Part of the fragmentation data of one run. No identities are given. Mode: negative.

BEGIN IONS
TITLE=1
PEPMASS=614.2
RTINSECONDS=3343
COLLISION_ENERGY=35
212.0 30
336.9 9
357.5 32
367.1 7
466.2 16
495.0 6
552.1 10
568.1 21
569.5 44
570.4 62
571.0 40
577.9 90
578.9 6
583.0 17
591.3 32
594.1 15
596.0 100
605.2 83
END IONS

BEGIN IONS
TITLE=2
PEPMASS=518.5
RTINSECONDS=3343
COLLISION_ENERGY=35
197.0 6
219.0 12
320.7 9
370.4 11
388.2 15
428.3 21
433.8 29
445.9 11
455.4 22
468.4 23
472.2 59
473.6 14
475.4 9
482.1 75
483.0 100
495.9 10
497.0 14
501.0 33
END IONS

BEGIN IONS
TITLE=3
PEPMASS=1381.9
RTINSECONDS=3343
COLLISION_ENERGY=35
1348.6 100
END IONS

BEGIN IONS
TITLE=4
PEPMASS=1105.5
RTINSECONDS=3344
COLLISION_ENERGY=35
640.8 25
929.2 71
967.3 100
1033.5 41
1035.5 39
1059.2 66
1062.4 86
1087.3 93
END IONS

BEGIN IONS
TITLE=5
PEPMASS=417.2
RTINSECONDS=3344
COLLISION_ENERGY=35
158.9 13
253.3 7
269.1 7
303.4 8
313.0 15
319.8 12
325.0 16
331.2 7
339.1 11
353.0 59
353.7 8
360.0 16
363.2 23
371.1 100
379.4 8
381.3 14
399.1 74
399.9 19
END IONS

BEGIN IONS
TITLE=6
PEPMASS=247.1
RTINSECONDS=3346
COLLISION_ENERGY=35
229.1 100
END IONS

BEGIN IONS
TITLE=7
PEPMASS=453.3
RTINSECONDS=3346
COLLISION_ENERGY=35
234.9 10
259.2 27
304.9 13
311.2 10
357.2 11
370.9 37
389.3 13
390.7 28
395.2 44
407.2 100
408.0 24
409.3 11
410.1 10
416.7 19
430.6 11
433.5 12
434.9 78
444.4 21
END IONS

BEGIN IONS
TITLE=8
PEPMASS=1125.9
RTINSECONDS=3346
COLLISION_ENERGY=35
1045.0 10
1076.5 100
END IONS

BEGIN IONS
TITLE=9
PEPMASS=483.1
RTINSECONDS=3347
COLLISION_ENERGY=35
222.3 5
249.0 6
278.8 8
355.2 15
386.7 14
387.4 10
393.1 18
415.1 37
420.0 19
421.0 8
426.3 23
436.6 6
438.3 20
446.2 5
455.0 23
465.0 100
473.3 7
474.5 14
END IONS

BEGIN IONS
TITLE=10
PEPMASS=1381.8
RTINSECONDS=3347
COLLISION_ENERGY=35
538.2 8
1381.9 100
END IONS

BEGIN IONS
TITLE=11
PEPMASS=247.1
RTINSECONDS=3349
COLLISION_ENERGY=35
229.1 100
END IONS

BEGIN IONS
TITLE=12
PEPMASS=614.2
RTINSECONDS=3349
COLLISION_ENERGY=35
308.1 18
427.9 43
526.8 28
528.9 6
541.6 8
545.9 6
559.2 7
567.5 10
568.5 38
577.7 28
582.4 12
584.2 9
590.9 34
595.7 47
597.0 100
604.7 11
606.0 17
614.0 78
END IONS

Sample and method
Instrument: LTQ-FT (Thermo Fisher Scientific)
Sample: blank injection
Study: LC-MS analysis of parsley
